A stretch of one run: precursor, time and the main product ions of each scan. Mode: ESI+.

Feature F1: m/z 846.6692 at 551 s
116.9690 | 8 / 161.1313 | 17 / 184.0714 | 62 / 195.0350 | 133 / 263.1607 | 9 / 337.2788 | 12 / 339.2871 | 10 / 499.3717 | 34 / 525.3898 | 77 / 525.4170 | 14
527.4094 | 27 / 547.3701 | 10 / 547.4695 | 9 / 549.3873 | 8 / 575.5000 | 8 / 623.4946 | 127 / 652.6478 | 10 / 787.5894 | 12 / 788.6061 | 117 / 829.6402 | 22
829.6762 | 20 / 846.6661 | 1000

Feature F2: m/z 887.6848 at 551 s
59.0630 | 126 / 195.0358 | 46 / 277.2224 | 61 / 429.3680 | 50 / 575.5109 | 119 / 576.5093 | 278 / 587.4454 | 54 / 588.4549 | 72 / 589.4906 | 450 / 590.4893 | 649
591.4982 | 95 / 592.4949 | 135 / 599.4948 | 59 / 600.5148 | 381 / 601.5060 | 50 / 602.5159 | 168 / 602.5358 | 62 / 613.4915 | 106 / 614.4819 | 225 / 616.5077 | 73
843.6425 | 75 / 870.7248 | 1000

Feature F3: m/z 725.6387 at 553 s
59.0629 | 180 / 362.2756 | 8 / 542.4968 | 25 / 649.6691 | 12 / 666.4850 | 26 / 667.6738 | 17 / 708.5304 | 7 / 723.2499 | 7 / 725.6382 | 1000

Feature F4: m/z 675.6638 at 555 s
360.3517 | 450 / 640.6254 | 1000 / 658.6368 | 31 / 675.6629 | 103

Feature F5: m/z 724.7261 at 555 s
59.0624 | 259 / 135.1134 | 15 / 175.1496 | 17 / 203.1811 | 18 / 269.2197 | 28 / 271.2410 | 21 / 299.2617 | 15 / 361.2829 | 24 / 369.3394 | 37 / 369.3583 | 121
425.3850 | 13 / 551.4848 | 20 / 609.5732 | 10 / 664.6519 | 139 / 680.6256 | 44 / 707.5098 | 45 / 707.6111 | 56 / 707.6356 | 11 / 722.4558 | 11 / 724.7264 | 1000

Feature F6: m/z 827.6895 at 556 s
59.0619 | 31 / 168.9879 | 16 / 184.0722 | 116 / 185.0757 | 7 / 397.3318 | 7 / 487.2983 | 10 / 525.3759 | 8 / 640.6390 | 20 / 680.6122 | 35 / 681.6236 | 39
682.6430 | 7 / 747.5188 | 17 / 764.6171 | 10 / 767.5668 | 20 / 767.5946 | 36 / 768.6109 | 8 / 769.5925 | 20 / 769.6119 | 26 / 769.6420 | 16 / 785.5952 | 10
810.6187 | 38 / 827.6840 | 1000

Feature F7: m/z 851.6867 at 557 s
116.9677 | 53 / 195.0356 | 1000 / 578.5317 | 38 / 681.6272 | 60 / 791.6012 | 40 / 834.6886 | 34

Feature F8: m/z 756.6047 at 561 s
184.0752 | 13 / 337.2410 | 190 / 355.2537 | 46 / 397.2921 | 33 / 416.3185 | 10 / 696.5867 | 293 / 714.5986 | 15 / 754.1786 | 11 / 756.6039 | 1000

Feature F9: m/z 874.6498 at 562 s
217.0180 | 441 / 680.6186 | 1000 / 874.6506 | 883

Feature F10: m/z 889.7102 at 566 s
59.0623 | 103 / 277.2226 | 38 / 575.5061 | 57 / 576.5082 | 207 / 577.5068 | 60 / 578.5140 | 124 / 578.5515 | 32 / 589.4830 | 313 / 590.4826 | 730 / 591.4946 | 201
592.4973 | 333 / 601.5172 | 153 / 602.5222 | 461 / 604.5375 | 98 / 615.4955 | 176 / 616.4995 | 423 / 804.5449 | 63 / 804.6005 | 31 / 854.7162 | 71 / 872.6572 | 63
872.7385 | 1000

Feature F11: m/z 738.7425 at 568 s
59.0626 | 140 / 369.3509 | 36 / 433.2868 | 35 / 438.3647 | 40 / 464.3841 | 49 / 465.3822 | 95 / 467.4048 | 89 / 479.4030 | 41 / 495.4318 | 45 / 507.4395 | 33
521.4553 | 78 / 551.4919 | 49 / 578.5192 | 102 / 579.5262 | 249 / 580.5401 | 88 / 680.6145 | 60 / 680.6855 | 49 / 703.5753 | 129 / 703.6479 | 34 / 721.5782 | 69
721.6234 | 31 / 738.7424 | 1000

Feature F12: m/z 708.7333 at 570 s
59.0624 | 116 / 229.2021 | 17 / 287.2742 | 13 / 295.2214 | 61 / 305.2474 | 40 / 313.2841 | 15 / 367.3317 | 71 / 369.3511 | 425 / 371.3514 | 18 / 411.3589 | 47
632.6638 | 19 / 650.6749 | 55 / 673.5884 | 168 / 673.6239 | 31 / 690.7096 | 15 / 691.6182 | 23 / 708.7319 | 1000

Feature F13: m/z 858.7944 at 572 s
59.0632 | 45 / 184.0735 | 136 / 195.0360 | 192 / 547.4712 | 1000 / 549.4866 | 769 / 573.4886 | 35 / 575.5024 | 272 / 585.4510 | 40 / 587.4665 | 36 / 599.5029 | 110
601.5195 | 57 / 763.5040 | 54 / 793.5605 | 49 / 823.6824 | 45 / 841.6881 | 304

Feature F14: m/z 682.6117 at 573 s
296.2306 | 30 / 367.3361 | 1000 / 369.3521 | 106 / 370.3555 | 92 / 371.3589 | 80 / 665.5771 | 102 / 682.6206 | 633

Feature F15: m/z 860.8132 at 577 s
59.0642 | 31 / 184.0746 | 16 / 195.0333 | 26 / 547.4611 | 13 / 548.4988 | 13 / 549.4808 | 49 / 550.4843 | 21 / 550.5061 | 12 / 551.5038 | 18 / 563.4791 | 12
573.4925 | 65 / 575.5057 | 25 / 576.5082 | 10 / 577.5179 | 19 / 587.4807 | 16 / 601.5182 | 268 / 765.4957 | 16 / 801.5500 | 12 / 802.6326 | 10 / 802.7587 | 25
843.7008 | 21 / 860.8149 | 1000

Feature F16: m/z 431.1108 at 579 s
116.9679 | 160 / 134.9767 | 37 / 195.0356 | 639 / 237.0822 | 1000 / 431.1133 | 138

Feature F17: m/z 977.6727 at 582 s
59.0613 | 70 / 134.9745 | 30 / 195.0366 | 653 / 783.5748 | 229 / 783.5981 | 72 / 795.6286 | 44 / 807.5542 | 59 / 837.6887 | 60 / 895.6933 | 31 / 895.7397 | 62
977.6822 | 1000

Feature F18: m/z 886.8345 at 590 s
575.5012 | 1000 / 577.5165 | 275 / 613.4784 | 49 / 869.7172 | 232

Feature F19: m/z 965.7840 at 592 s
59.0637 | 32 / 88.0775 | 21 / 165.0931 | 29 / 217.0176 | 34 / 429.3742 | 630 / 430.3770 | 47 / 445.3734 | 109 / 602.5313 | 25 / 617.5096 | 36 / 653.5392 | 37
654.5372 | 39 / 685.4076 | 22 / 771.6235 | 184 / 771.6552 | 164 / 822.6673 | 27 / 878.6760 | 24 / 948.7538 | 56 / 965.7901 | 1000

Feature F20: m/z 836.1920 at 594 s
59.0631 | 228 / 184.0710 | 76 / 521.4641 | 87 / 523.4610 | 150 / 531.7448 | 223 / 532.7375 | 135 / 533.7497 | 181 / 549.4753 | 196 / 549.4968 | 219 / 551.5062 | 242
577.5208 | 872 / 605.5430 | 134 / 611.8899 | 236 / 612.8865 | 101 / 612.9068 | 68 / 613.8840 | 54 / 776.5619 | 46 / 777.5833 | 107 / 818.7747 | 102 / 819.6755 | 47
819.7139 | 109 / 836.1941 | 1000

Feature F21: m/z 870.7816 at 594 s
261.2216 | 47 / 262.2227 | 44 / 548.4757 | 51 / 549.4795 | 55 / 570.4601 | 50 / 571.4678 | 198 / 572.4728 | 512 / 573.4795 | 758 / 574.4899 | 692 / 575.4940 | 774
576.5027 | 112 / 577.5088 | 152 / 595.4755 | 43 / 596.4726 | 130 / 597.4815 | 269 / 598.4899 | 415 / 599.4944 | 603 / 600.5076 | 125 / 601.5089 | 182 / 835.7001 | 117
853.7151 | 1000 / 867.9468 | 40

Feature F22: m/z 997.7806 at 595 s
116.9694 | 31 / 195.0349 | 266 / 196.0408 | 70 / 295.1054 | 36 / 429.3704 | 1000 / 430.3827 | 43 / 445.3654 | 114 / 503.4277 | 44 / 915.6874 | 39 / 937.6454 | 40

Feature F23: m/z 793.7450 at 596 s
263.2370 | 36 / 493.4211 | 244 / 494.4265 | 381 / 495.4380 | 590 / 496.4422 | 932 / 519.4387 | 519 / 520.4425 | 1000 / 521.4524 | 281 / 522.4577 | 516 / 524.4747 | 55
547.4708 | 316 / 548.4726 | 756 / 549.4866 | 119 / 550.4882 | 273 / 575.5004 | 333 / 576.5045 | 927 / 577.5175 | 98 / 578.5175 | 323 / 604.5377 | 81 / 776.6794 | 75

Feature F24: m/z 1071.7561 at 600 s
116.9687 | 38 / 195.0357 | 957 / 849.6720 | 42 / 849.7088 | 40 / 875.6990 | 30 / 876.7169 | 62 / 877.7171 | 219 / 1071.7479 | 1000

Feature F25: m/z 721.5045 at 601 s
59.0631 | 1000 / 184.0704 | 71 / 231.1218 | 106 / 322.8000 | 94 / 580.5225 | 81 / 580.5435 | 462

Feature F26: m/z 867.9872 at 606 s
233.1882 | 119 / 523.4658 | 420 / 523.4846 | 138 / 547.4731 | 146 / 551.4957 | 171 / 563.7908 | 1000 / 564.7891 | 707 / 565.8070 | 335 / 570.5513 | 124 / 578.5218 | 138
579.5184 | 360 / 580.5309 | 263 / 593.4958 | 190 / 595.4573 | 127 / 599.5051 | 370 / 611.8632 | 206 / 611.8954 | 250 / 612.8863 | 623 / 623.4872 | 260 / 810.6007 | 222
837.7057 | 271 / 851.7164 | 228

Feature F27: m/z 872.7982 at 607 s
261.2220 | 68 / 262.2245 | 64 / 263.2360 | 44 / 337.2744 | 38 / 572.4756 | 118 / 573.4851 | 367 / 574.4910 | 755 / 575.4969 | 1000 / 576.5062 | 744 / 577.5095 | 795
578.5198 | 43 / 579.5253 | 42 / 597.4869 | 148 / 598.4912 | 549 / 599.4958 | 779 / 600.5066 | 297 / 601.5099 | 381 / 602.5188 | 55 / 603.5242 | 66 / 837.7214 | 148
855.7341 | 976 / 869.9622 | 53

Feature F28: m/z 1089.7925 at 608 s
195.0368 | 163 / 237.0830 | 1000 / 901.7108 | 32 / 902.7224 | 35 / 925.7296 | 204 / 926.7343 | 57 / 1072.7122 | 48 / 1089.7854 | 115

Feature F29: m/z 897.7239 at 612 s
203.1797 | 61 / 269.2268 | 64 / 287.2375 | 101 / 288.2404 | 52 / 313.2738 | 74 / 337.2750 | 66 / 338.2780 | 42 / 574.4868 | 56 / 575.5025 | 669 / 576.5059 | 1000
597.4874 | 98 / 598.4905 | 194 / 599.5026 | 253 / 600.5060 | 486 / 601.5180 | 103 / 602.5220 | 201 / 623.5031 | 175 / 624.5054 | 396 / 626.5212 | 96 / 862.7328 | 68
880.7452 | 603 / 894.8835 | 53

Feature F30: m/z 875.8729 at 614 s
264.2407 | 31 / 574.4888 | 120 / 575.4962 | 349 / 576.5034 | 727 / 577.5084 | 1000 / 578.5115 | 798 / 579.5228 | 45 / 580.5279 | 34 / 599.5022 | 60 / 600.5052 | 287
601.5092 | 617 / 602.5131 | 614 / 603.5237 | 217 / 604.5268 | 187 / 840.7375 | 63 / 858.7504 | 617 / 872.9619 | 31

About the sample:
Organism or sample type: Homo sapiens
Clinical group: healthy control
Material: fasted plasma
Method: positive mode QTOF
Title: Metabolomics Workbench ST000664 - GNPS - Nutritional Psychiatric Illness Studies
